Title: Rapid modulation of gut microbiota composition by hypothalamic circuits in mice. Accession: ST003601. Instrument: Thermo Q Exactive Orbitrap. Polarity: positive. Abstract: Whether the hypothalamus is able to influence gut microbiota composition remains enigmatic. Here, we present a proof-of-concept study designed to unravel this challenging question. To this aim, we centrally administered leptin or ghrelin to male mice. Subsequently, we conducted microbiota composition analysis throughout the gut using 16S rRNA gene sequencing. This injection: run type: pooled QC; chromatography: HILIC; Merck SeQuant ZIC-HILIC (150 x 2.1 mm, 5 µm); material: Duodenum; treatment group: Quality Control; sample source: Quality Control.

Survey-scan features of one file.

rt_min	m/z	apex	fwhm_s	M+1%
9.57	318.1656	1.3e5	23	-
9.57	173.0921	1.2e5	32	-
9.57	174.1125	1.1e5	36	-
9.57	521.5117	9.9e4	62	-
9.57	783.5709	9.9e4	45	-
9.57	357.3554	8.7e4	75	-
9.57	391.1983	8.7e4	36	-
9.57	179.0637	8.4e4	45	-
9.57	96.0574	7.5e4	71	-
9.57	382.1967	7.1e4	26	-
9.57	239.1489	5.9e4	62	-
9.57	153.0658	5.4e4	65	-
9.57	527.3184	5.0e4	32	-
9.63	73.0842	8.2e5	13	-
9.63	387.2234	5.6e5	19	13
9.63	125.1064	2.7e5	13	-
9.63	159.1127	2.5e5	19	-
9.63	416.2499	1.9e5	19	-
9.63	96.0808	1.2e5	16	-
9.63	810.5986	8.2e4	32	-
9.63	380.1813	7.9e4	19	-
9.63	142.0862	7.4e4	32	-
9.63	132.0656	6.4e4	75	-
9.63	110.0545	6.3e4	45	-
9.63	131.5335	6.1e4	58	-
9.63	109.0717	5.9e4	26	-
9.68	405.2340	1.7e5	13	-
9.68	201.1233	1.6e5	29	-
9.68	502.4978	1.1e5	45	-
9.68	195.0877	9.1e4	36	-
9.68	285.1011	8.0e4	16	-
9.68	324.2894	8.0e4	78	-
9.68	185.0921	5.0e4	36	-
9.73	165.0771	1.0e6	324	-
9.73	64.0160	9.6e5	23	-
9.73	359.2283	7.5e5	13	-
9.73	272.1602	7.2e5	13	-
9.73	613.2820	6.3e5	13	-
9.73	472.2763	4.0e5	13	-
9.73	242.1496	2.7e5	19	-
9.73	187.1076	2.2e5	19	-
9.73	171.1491	2.1e5	48	-
9.73	141.1023	1.9e5	52	-
9.73	197.0008	1.7e5	74	-
9.73	490.2867	1.5e5	16	-
9.73	180.1018	1.2e5	36	-
9.73	152.0818	8.3e4	55	-
9.73	492.2450	7.8e4	36	-
9.73	100.1121	7.7e4	68	-
9.73	402.2339	7.5e4	26	-
9.73	106.0686	6.4e4	45	-
9.73	168.1230	6.3e4	48	-
9.73	217.1182	6.0e4	19	-
9.73	99.0553	5.5e4	13	-
9.73	166.0974	5.5e4	58	-
9.73	213.1232	5.4e4	48	-
9.73	97.0760	5.2e4	13	-
9.79	144.9821	1.3e6	141	-
9.79	116.0819	7.4e5	13	-
9.79	148.0604	5.9e5	13	-
9.79	146.9803	5.2e5	141	-
9.79	88.0757	5.0e5	48	-
9.79	331.1972	3.8e5	19	-
9.79	343.1974	3.6e5	26	-
9.79	139.0502	3.4e5	16	-
9.79	332.1811	3.1e5	42	-
9.79	376.1862	2.9e5	26	-
9.79	361.2079	2.6e5	13	-
9.79	122.0269	2.2e5	16	-
9.79	334.1968	2.1e5	10	-
9.79	458.2605	2.1e5	16	-
9.79	488.2504	2.0e5	19	-
9.79	354.3364	1.3e5	78	-
9.79	409.2438	1.2e5	19	-
9.79	531.3115	1.1e5	32	-
9.79	106.0525	1.0e5	68	-
9.79	121.0397	8.0e4	29	-
9.79	282.2789	7.9e4	58	-
9.79	441.2157	6.7e4	13	-
9.79	181.1335	6.1e4	45	-
9.79	68.0496	4.8e4	16	-
9.84	294.1445	1.3e6	10	-
9.84	245.1606	1.2e6	13	-
9.84	290.1707	7.6e5	26	13
9.84	162.1124	7.5e5	13	-
9.84	261.1443	6.7e5	10	-
9.84	142.1227	5.1e5	32	-
9.84	177.0870	4.9e5	16	-
9.84	79.9898	3.3e5	45	-
9.84	447.2444	2.1e5	16	-
9.84	462.2361	1.8e5	19	-
9.84	430.2656	1.6e5	19	-
9.84	123.0855	1.0e5	45	-
9.84	175.1077	8.8e4	39	-
9.84	167.0814	6.6e4	39	-
9.84	200.1029	5.8e4	26	-
9.90	324.1553	4.7e5	13	-
9.90	85.0841	5.9e4	16	-
9.95	61.0399	6.3e5	25	-
9.95	414.2343	2.1e5	10	-
9.95	192.1015	2.0e5	19	-
10.06	230.1862	1.2e6	13	-
10.06	257.1469	9.7e5	13	-
10.06	156.0421	7.0e5	16	-
10.06	231.1450	6.8e5	16	-
10.06	253.1178	4.0e5	16	-
10.06	176.1393	3.9e5	13	-
10.06	258.1923	2.3e5	13	-
10.06	282.1194	2.0e5	16	-
10.06	73.0883	1.9e5	13	-
10.06	92.0026	1.5e5	13	-
10.11	118.1000	6.5e5	19	-
10.11	132.0958	4.2e5	25	-
10.11	92.1103	3.1e5	51	-
10.11	132.1426	2.1e5	41	-
10.11	172.1331	1.6e5	32	-
10.11	388.2532	1.6e5	22	-
10.11	212.1492	8.6e4	42	-
10.16	177.1345	1.1e6	13	-
10.16	245.1605	9.1e5	19	-
10.16	317.1816	7.8e5	19	-
10.16	152.0705	7.2e5	16	-
10.16	145.1084	7.2e5	19	-
10.16	108.0682	6.7e5	292	-
10.16	117.1026	4.1e5	9	-
10.16	83.0807	2.9e5	60	-
10.16	83.0407	2.0e5	64	-
10.16	280.1288	1.7e5	9	-
10.16	302.1707	1.5e5	25	-
10.16	184.9855	1.3e5	67	-
10.16	454.2655	9.8e4	38	-
10.16	81.0643	7.6e4	128	-
10.21	161.0920	1.1e6	10	-
10.21	262.1283	7.7e5	16	14
10.21	79.0291	7.5e5	80	-
10.21	117.0774	2.9e5	10	-
10.21	166.1024	2.5e5	13	-
10.21	402.2340	1.7e5	13	-
10.21	320.1810	1.7e5	32	-
10.21	195.1227	1.6e5	96	-
10.21	347.1920	1.4e5	19	-
10.21	220.1330	9.0e4	13	-
10.21	787.6023	8.6e4	16	-
10.21	96.0574	8.1e4	19	-
10.27	76.0757	1.1e6	13	-
10.27	115.0867	9.0e5	13	-
10.27	246.1445	6.0e5	13	-
10.27	138.1158	6.0e5	54	-
10.27	86.0599	5.5e5	10	-
10.27	196.0968	3.5e5	16	-
10.27	133.0989	2.7e5	57	-
10.27	515.2822	2.7e5	13	-
10.27	200.1645	2.2e5	51	-
10.27	186.1488	2.2e5	25	-
10.27	116.1069	2.1e5	19	-
10.27	234.1487	2.0e5	47	-
10.27	387.2235	2.0e5	13	-
10.27	318.1658	1.4e5	35	-
10.27	201.1233	1.2e5	16	-
10.27	226.1185	1.1e5	13	-
10.27	212.0949	1.1e5	32	-
10.27	444.2446	1.0e5	13	-
10.27	87.0998	9.5e4	32	-
10.32	334.1394	2.9e5	19	-
10.32	184.1332	8.3e4	13	-
10.37	79.9897	1.4e6	13	-
10.37	104.0735	3.2e5	19	-
10.37	104.0426	1.1e5	19	-
10.37	391.2183	9.2e4	29	-
10.37	372.3104	8.3e4	103	-
10.43	175.1077	1.4e6	19	-
10.43	67.0418	6.0e5	38	-
10.43	106.0863	4.0e5	13	-
10.43	88.1121	3.9e5	44	-
10.43	122.0270	3.6e5	29	-
10.48	267.1335	1.2e6	13	-
10.48	94.0526	6.2e5	427	-
10.48	127.0503	4.4e5	13	-
10.48	142.1168	3.8e5	93	-
10.48	357.2488	3.3e5	16	-
10.48	616.3286	1.6e5	13	-
10.48	100.0393	5.9e4	32	-
10.53	184.0941	9.9e5	19	-
10.53	133.0317	5.0e5	64	-
10.53	144.0654	4.2e5	54	-
10.53	219.0799	4.2e5	13	-
10.53	60.0811	4.0e5	25	-
10.53	85.0279	2.8e5	13	-
10.53	79.0417	2.6e5	343	-
10.53	73.0881	1.9e5	9	-
10.53	140.0704	8.7e4	45	-
10.53	68.0496	6.1e4	80	-
10.58	162.0994	6.8e5	19	-
10.58	152.0542	2.7e5	70	-
10.58	117.1023	2.0e5	13	-
10.58	155.0687	1.7e5	45	-
10.58	82.0526	1.6e5	73	-
10.58	105.0699	1.0e5	48	-
10.58	151.0966	1.0e5	29	-
10.58	92.0024	9.1e4	25	-
